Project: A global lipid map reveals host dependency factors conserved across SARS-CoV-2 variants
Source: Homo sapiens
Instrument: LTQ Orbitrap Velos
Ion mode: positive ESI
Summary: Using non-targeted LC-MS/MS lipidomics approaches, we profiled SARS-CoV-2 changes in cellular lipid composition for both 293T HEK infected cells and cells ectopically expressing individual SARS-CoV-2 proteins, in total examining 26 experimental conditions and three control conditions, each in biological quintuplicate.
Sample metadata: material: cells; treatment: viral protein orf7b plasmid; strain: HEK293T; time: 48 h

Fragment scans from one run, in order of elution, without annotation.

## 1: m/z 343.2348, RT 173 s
116.0707 204
197.1284 32
199.1445 315
201.1602 999
282.2433 472
343.2349 600

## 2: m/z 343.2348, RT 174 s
116.0902 47
199.1605 125
201.1608 999
282.2883 360
325.2953 39

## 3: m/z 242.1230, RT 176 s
111.9858 96
137.1371 44
158.2077 34
161.0356 59
177.1912 80
178.1601 64
184.1849 112
206.2571 148
225.2707 999

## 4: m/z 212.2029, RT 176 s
58.0786 51
112.0947 54
123.1460 123
126.1338 99
136.1039 125
142.1780 999
153.1977 180
154.0956 34
166.1657 168
177.0511 86
194.2049 178
195.0950 181

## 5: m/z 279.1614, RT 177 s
149.0233 290
196.9255 293
199.1283 165
212.8238 172
220.9709 999
252.2259 151

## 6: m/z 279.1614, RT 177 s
127.1486 63
135.1756 89
149.1789 298
151.0905 103
195.2302 54
201.1910 32
205.1911 999
220.7498 88
237.1098 30
243.2517 439
251.2425 93
262.1206 71

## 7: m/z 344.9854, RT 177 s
102.9491 51
104.9924 766
116.0709 191
117.0743 58
128.9539 164
148.9837 53
161.9104 51
176.0154 47
184.1151 61
201.1605 355
202.1634 660
203.1650 56
206.1718 47
216.2253 63
235.8140 46
259.0995 52
262.9820 876
283.2474 363
284.2590 999
342.3504 61

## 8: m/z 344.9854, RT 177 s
159.1640 33
198.9879 52
200.1754 114
201.1134 603
202.1306 999
263.1069 125
282.2180 66
283.2491 516
284.3010 956
326.3145 44
327.2255 90
328.3329 47

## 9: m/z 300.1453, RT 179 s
73.0197 48
142.1611 45
156.0725 55
160.0984 41
170.1267 71
218.0152 40
240.2156 119
254.3039 999
255.3126 228
273.7463 40
282.2801 233
283.2363 958

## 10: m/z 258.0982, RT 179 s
125.1295 539
147.1712 122
153.0723 52
198.0908 154
199.2491 290
226.2759 449
231.1266 135
241.2285 999

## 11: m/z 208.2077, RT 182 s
96.9918 13
126.0552 14
144.0573 10
208.2065 999

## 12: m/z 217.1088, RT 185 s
83.1051 155
87.0971 225
129.0709 107
135.1238 80
147.1834 145
155.1234 700
157.1933 197
158.0710 197
173.1318 999
199.1045 812

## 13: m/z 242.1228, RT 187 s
131.0508 11
194.0159 11
194.8221 9
207.1387 12
210.8730 10
224.1655 19
224.2001 18
225.0167 14
226.1489 14
242.1210 999

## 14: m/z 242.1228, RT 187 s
74.0821 42
110.1251 61
151.0906 136
153.0707 106
166.9597 137
200.0609 130
201.1897 54
224.2220 999
225.1516 768
228.8390 66

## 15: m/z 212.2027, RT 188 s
100.1130 44
122.0976 33
127.0591 132
138.1653 181
153.1497 284
178.1980 65
180.2183 779
184.2062 138
194.0366 999

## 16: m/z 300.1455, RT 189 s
106.0182 140
117.0285 35
135.0928 61
139.0855 52
166.2118 92
196.2448 101
197.2440 150
198.1942 258
215.1266 66
226.2718 42
242.2273 89
253.2274 46
255.1848 84
265.2708 155
268.2610 336
271.0045 50
281.0516 46
282.2795 768
283.2948 999

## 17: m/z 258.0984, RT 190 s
100.0764 15
103.9799 14
106.0348 13
148.1034 14
156.1387 372
157.8007 16
177.9674 14
189.0852 13
204.7979 14
233.0666 13
237.8692 13
241.2431 14
258.0972 999

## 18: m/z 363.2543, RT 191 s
99.1083 841
149.0236 759
179.0985 91
209.1297 76
225.0675 40
246.1213 90
247.1107 999
259.1824 41
265.0931 151
280.9757 307
289.3492 46
297.0674 38
303.1688 165
305.0737 136
317.0248 178
318.1956 33
327.0531 122
345.2675 145
346.0901 69

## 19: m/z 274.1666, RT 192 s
69.0768 112
87.8900 107
115.9820 435
145.0034 126
172.1893 999
203.9930 55
215.1066 225
228.2578 440
229.2705 751
239.0333 460
256.2684 144
257.3058 539

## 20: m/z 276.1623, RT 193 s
173.0701 120
174.1915 64
218.2224 999
233.7475 32
240.2631 78
241.2805 320
244.2497 85

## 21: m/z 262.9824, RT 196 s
105.0445 331
123.0972 246
125.0942 97
149.1773 307
178.1074 122
181.1288 74
192.0046 311
203.2553 85
219.2047 40
221.1111 433
221.9840 47
244.2324 144
245.2501 999
246.2586 87

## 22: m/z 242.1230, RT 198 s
95.0571 251
139.1555 58
142.1590 291
153.1712 287
156.0757 38
167.8617 31
170.1889 105
195.1195 56
196.1443 84
224.1982 208
225.1566 999

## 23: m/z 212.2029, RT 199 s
97.9933 245
132.0623 71
135.0968 999
138.0793 445
153.0904 307
195.1596 563

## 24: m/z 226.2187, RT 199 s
91.0770 128
98.1340 111
105.0192 39
122.0453 356
125.1649 235
131.0091 274
134.1154 100
136.1795 364
140.0373 897
141.1839 412
152.0968 725
165.1684 708
167.1831 999
182.0947 224
184.0240 928
184.9737 75
191.2051 669
194.1634 234
208.2332 348

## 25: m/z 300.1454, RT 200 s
95.1054 79
128.9943 57
172.8425 88
209.2219 64
243.1287 54
255.1741 165
258.2458 42
263.9668 34
281.3275 42
282.2674 356
283.2456 999

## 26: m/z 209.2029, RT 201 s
103.0752 32
107.0965 136
121.0997 208
123.0312 70
133.0955 108
149.1674 42
163.2054 125
168.1302 409
177.1804 162
180.9164 239
182.2048 242
191.1638 999

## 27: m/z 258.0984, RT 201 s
137.1352 11
139.0388 14
231.0180 23
258.0973 999

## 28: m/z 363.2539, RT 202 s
93.0868 50
149.0845 839
166.1761 51
167.0254 50
178.1932 67
209.1468 35
247.0864 999
248.0256 34
251.2289 67
264.2299 42
265.1962 178
279.1406 158
280.9865 532
291.2638 32
295.0034 35
297.0626 33
300.2655 114
303.2715 172
305.0175 51
320.1143 40
327.3158 78

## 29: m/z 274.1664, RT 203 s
72.9465 46
106.0967 36
107.1011 191
164.1299 35
196.1695 196
239.1145 62
256.0317 456
257.2227 999

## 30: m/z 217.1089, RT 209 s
110.9645 138
129.0680 66
155.1667 999
157.0598 68
158.0258 226
173.1524 816
199.1102 830
200.1894 61

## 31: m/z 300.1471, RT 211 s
155.0323 42
207.1422 35
223.9608 95
226.2515 72
232.2699 52
271.3146 47
272.2153 99
273.1264 75
282.2645 221
283.3076 999

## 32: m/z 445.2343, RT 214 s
133.1275 30
340.9272 87
362.9965 250
363.9540 30
385.3072 34
387.3610 158
404.3382 64
407.1602 43
409.4681 46
415.2550 49
422.8985 39
426.4122 92
427.4364 90
429.1121 999
436.8107 79

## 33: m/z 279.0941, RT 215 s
89.1110 107
107.0505 72
115.0923 35
123.0822 53
133.0094 86
147.0245 112
149.0345 267
167.0914 43
173.1473 193
177.0302 194
195.1580 999
205.1006 563
209.1359 88
215.2498 37
217.2191 149
219.0412 57
220.2794 54
223.2585 52
233.0635 115
261.2498 344

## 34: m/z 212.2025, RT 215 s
101.1289 115
111.1396 210
123.0515 940
140.0798 999
141.1710 255
143.0711 342
152.1643 250
156.1575 106
178.2018 299
179.1964 82
194.0338 704

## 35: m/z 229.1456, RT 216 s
129.0084 338
147.1088 399
193.2174 80
211.2316 999

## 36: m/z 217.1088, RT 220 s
83.0928 89
111.0844 38
155.1589 688
158.1032 105
173.1089 999
173.8850 47
176.2030 49
199.2068 337

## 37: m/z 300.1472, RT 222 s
109.1147 34
176.1219 76
180.0297 118
194.0154 250
199.2178 287
215.1450 59
226.2039 89
230.2627 97
239.2924 161
240.1360 45
254.3216 332
265.8527 222
281.1693 518
283.3370 999

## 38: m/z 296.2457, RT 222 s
128.8928 94
186.1804 50
208.2324 31
222.2142 37
255.1729 32
268.2787 39
278.3270 455
279.2856 999

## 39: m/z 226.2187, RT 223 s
86.0888 551
86.9703 73
100.1163 562
127.1423 150
138.9782 127
166.1656 129
167.2159 999
168.2007 156
180.0965 36
184.0962 133
193.2400 337
194.1234 384
208.2064 137

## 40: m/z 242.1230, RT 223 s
80.9563 223
121.0206 49
129.0711 32
144.1513 42
155.1796 66
179.1355 125
183.1003 145
184.1517 38
207.2087 117
223.1699 126
224.1934 469
225.2257 999
